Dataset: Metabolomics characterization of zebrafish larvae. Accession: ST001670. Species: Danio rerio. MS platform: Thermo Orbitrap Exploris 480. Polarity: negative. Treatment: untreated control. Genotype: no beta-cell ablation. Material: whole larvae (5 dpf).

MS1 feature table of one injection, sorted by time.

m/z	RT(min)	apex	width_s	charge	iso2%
220.065	2.87	1.1e5	5	-	-
167.035	2.87	8.1e4	10	-	-
239.094	2.87	6.1e4	8	-	-
127.040	2.87	5.8e4	8	-	-
282.946	2.88	6.2e5	4	-	-
308.117	2.88	4.1e5	4	-	-
276.074	2.88	3.8e5	3	-	-
514.284	2.88	3.8e5	4	1	-
301.636	2.88	1.8e5	4	-	-
103.004	2.88	1.6e5	12	-	-
554.288	2.88	1.2e5	3	-	-
307.031	2.88	1.2e5	3	-	-
299.620	2.88	1.1e5	3	-	-
177.040	2.88	9.9e4	4	-	-
403.140	2.88	9.7e4	3	-	-
290.644	2.88	8.8e4	5	-	-
299.198	2.88	8.7e4	3	-	-
441.213	2.88	8.0e4	3	-	-
289.636	2.88	7.7e4	3	-	-
744.562	2.88	7.7e4	7	-	-
137.024	2.88	7.2e4	9	-	-
599.320	2.90	6.4e5	3	1	23
643.289	2.90	6.3e5	4	1	21
85.030	2.90	5.7e5	11	-	-
586.314	2.90	5.7e5	4	1	-
493.245	2.90	4.8e5	5	1	-
595.289	2.90	4.5e5	3	1	-
571.289	2.90	4.4e5	3	-	-
597.304	2.90	4.1e5	3	1	-
489.180	2.90	3.8e5	4	1	-
563.347	2.90	3.8e5	4	-	-
475.164	2.90	3.3e5	3	-	-
632.347	2.90	3.3e5	3	1	-
356.098	2.90	3.0e5	5	-	-
578.346	2.90	2.8e5	3	1	-
607.349	2.90	2.7e5	4	1	-
160.025	2.90	2.3e5	3	-	-
535.315	2.90	2.2e5	3	-	-
163.025	2.90	2.0e5	4	-	-
344.156	2.90	1.9e5	4	-	-
206.046	2.90	1.9e5	4	-	-
327.233	2.90	1.9e5	5	-	-
881.519	2.90	1.9e5	4	-	-
266.016	2.90	1.8e5	36	-	-
459.141	2.90	1.8e5	4	-	-
261.134	2.90	1.7e5	7	-	-
171.066	2.90	1.6e5	6	-	-
554.346	2.90	1.6e5	4	-	-
595.385	2.90	1.5e5	5	-	-
459.098	2.90	1.5e5	4	-	-
277.122	2.90	1.5e5	3	-	-
566.346	2.90	1.4e5	5	-	-
452.278	2.90	1.4e5	4	-	-
602.303	2.90	1.3e5	5	-	-
279.233	2.90	1.3e5	4	-	-
403.197	2.90	1.2e5	3	-	-
559.315	2.90	1.2e5	3	-	-
476.278	2.90	1.2e5	3	-	-
162.023	2.90	1.1e5	11	-	-
526.258	2.90	1.1e5	3	-	-
283.636	2.90	1.1e5	5	-	-
345.165	2.90	1.1e5	5	-	-
390.171	2.90	1.1e5	3	-	-
543.244	2.90	1.0e5	3	-	-
215.050	2.90	9.6e4	4	-	-
432.642	2.90	9.2e4	3	-	-
580.361	2.90	8.7e4	4	-	-
500.277	2.90	8.7e4	3	-	-
482.360	2.90	8.4e4	3	-	-
212.039	2.90	8.0e4	3	-	-
306.055	2.90	7.9e4	3	-	-
415.264	2.90	7.4e4	3	-	-
177.063	2.90	7.3e4	5	-	-
304.122	2.90	6.9e4	5	-	-
146.926	2.90	6.5e4	19	-	-
135.043	2.90	6.4e4	33	-	-
274.112	2.90	6.4e4	5	-	-
387.286	2.90	6.3e4	3	-	-
180.034	2.90	6.1e4	5	-	-
446.139	2.91	3.2e5	4	1	-
540.331	2.91	3.0e5	5	1	-
564.329	2.91	2.9e5	5	1	-
352.155	2.91	2.5e5	4	2	-
611.379	2.91	2.5e5	7	1	-
522.284	2.91	2.4e5	4	1	-
468.238	2.91	1.5e5	6	-	-
384.287	2.91	1.5e5	3	-	-
487.082	2.91	1.3e5	3	-	-
741.903	2.91	1.2e5	3	2	-
509.300	2.91	1.2e5	3	-	-
443.092	2.91	1.1e5	3	-	-
606.334	2.91	7.6e4	6	-	-
351.146	2.91	7.4e4	5	-	-
158.082	2.91	7.2e4	16	-	-
436.283	2.91	6.2e4	3	-	-
461.114	2.92	6.2e5	5	1	-
95.025	2.92	3.6e5	7	-	-
591.318	2.92	1.3e5	4	-	-
745.383	2.92	1.2e5	4	-	-
538.313	2.92	6.6e4	5	-	-
480.239	2.93	4.1e5	6	2	-
760.513	2.93	3.5e5	20	1	14
467.231	2.93	3.2e5	6	2	-
720.897	2.93	1.4e5	3	2	-
605.333	2.93	1.1e5	7	-	-
837.544	2.94	3.8e5	29	1	-
362.101	2.94	3.6e5	10	1	29
134.061	2.94	3.5e5	12	-	-
386.146	2.94	3.5e5	5	1	-
278.090	2.94	2.8e5	17	-	-
96.970	2.94	2.1e5	25	-	-
786.529	2.94	1.7e5	20	-	-
505.183	2.94	9.8e4	3	-	-
849.547	2.94	8.9e4	24	-	-
224.056	2.94	8.4e4	3	-	-
98.396	2.94	7.3e4	11	-	-
114.936	2.94	6.9e4	4	-	-
343.206	2.95	1.8e5	5	-	-
277.976	2.95	6.6e4	10	-	-
357.109	2.96	1.3e5	7	-	-
214.028	2.96	1.3e5	12	-	-
280.086	2.96	9.3e4	35	-	-
200.129	2.96	9.2e4	17	-	-
230.071	2.96	8.9e4	9	-	-
744.519	2.97	4.8e5	20	-	-
87.009	2.97	3.0e5	5	-	-
246.038	2.97	1.7e5	14	-	-
172.098	2.97	1.6e5	16	-	-
848.544	2.97	1.6e5	19	-	-
787.532	2.97	9.1e4	21	-	-
746.525	2.97	8.2e4	15	-	-
375.039	2.97	5.7e4	17	-	-
98.396	2.97	5.6e4	8	-	-
87.045	2.99	2.1e5	21	-	-
321.047	2.99	6.6e4	11	-	-
184.036	2.99	6.5e4	12	-	-
170.021	3.01	4.8e5	21	-	-
215.020	3.01	4.5e5	95	-	-
181.122	3.01	1.3e5	14	-	-
150.042	3.01	6.2e4	54	-	-
389.055	3.02	2.3e5	37	-	-
270.008	3.02	6.5e4	8	-	-
745.522	3.03	2.0e5	20	-	-
117.929	3.03	1.1e5	47	-	-
371.044	3.04	7.6e4	24	-	-
305.052	3.05	7.3e4	26	-	-
273.128	3.07	5.3e5	27	-	-
117.056	3.07	4.8e5	6	-	-
178.060	3.07	7.4e4	7	-	-
673.481	3.07	5.9e4	18	-	-
87.009	3.08	5.2e5	21	1	12
861.549	3.08	4.5e5	18	-	-
224.060	3.08	2.2e5	17	-	-
127.001	3.08	1.2e5	34	-	-
277.156	3.09	2.9e5	6	1	-
888.565	3.09	1.3e5	30	-	-
85.030	3.11	4.6e5	10	1	-
144.923	3.11	7.9e4	34	-	-
294.082	3.12	1.7e5	20	-	-
194.906	3.12	1.3e5	30	-	-
229.029	3.12	1.0e5	14	-	-
100.934	3.12	9.6e4	39	-	-
248.005	3.12	9.6e4	32	-	-
284.935	3.13	7.7e4	29	-	-
297.280	3.15	6.7e4	16	-	-
899.565	3.15	5.5e4	18	-	-
274.131	3.16	7.1e4	19	-	-
302.945	3.16	5.7e4	31	-	-
117.056	3.17	6.0e5	6	-	-
141.019	3.18	3.9e5	9	-	-
164.035	3.18	1.5e5	22	-	-
188.952	3.18	6.3e4	43	-	-
308.062	3.19	1.1e5	24	-	-
85.030	3.23	4.8e5	10	-	-
284.992	3.23	1.4e5	14	-	-
274.039	3.24	1.1e5	21	-	-
315.003	3.24	1.1e5	15	-	-
227.202	3.24	7.0e4	16	-	-
202.091	3.24	5.6e4	12	-	-
403.070	3.25	6.3e4	27	-	-
280.997	3.26	4.4e5	17	1	-
862.557	3.27	3.9e5	32	1	-
830.611	3.27	8.6e4	25	-	-
162.982	3.27	6.4e4	47	-	-
331.034	3.28	5.2e5	18	-	-
313.024	3.28	2.3e5	17	-	-
96.977	3.28	1.0e5	20	-	-
335.099	3.28	6.6e4	22	-	-
104.025	3.29	2.9e5	13	-	-
165.023	3.31	1.0e5	36	-	-
320.956	3.31	9.4e4	27	-	-
436.092	3.33	6.9e4	21	-	-
88.004	3.34	4.3e5	38	-	-
160.935	3.34	8.0e4	42	-	-
317.019	3.35	6.7e4	12	-	-
176.039	3.35	6.3e4	33	-	-
348.076	3.36	1.6e5	25	-	-
776.553	3.36	7.9e4	23	-	-
228.945	3.36	7.9e4	20	-	-
134.036	3.36	6.4e4	21	-	-
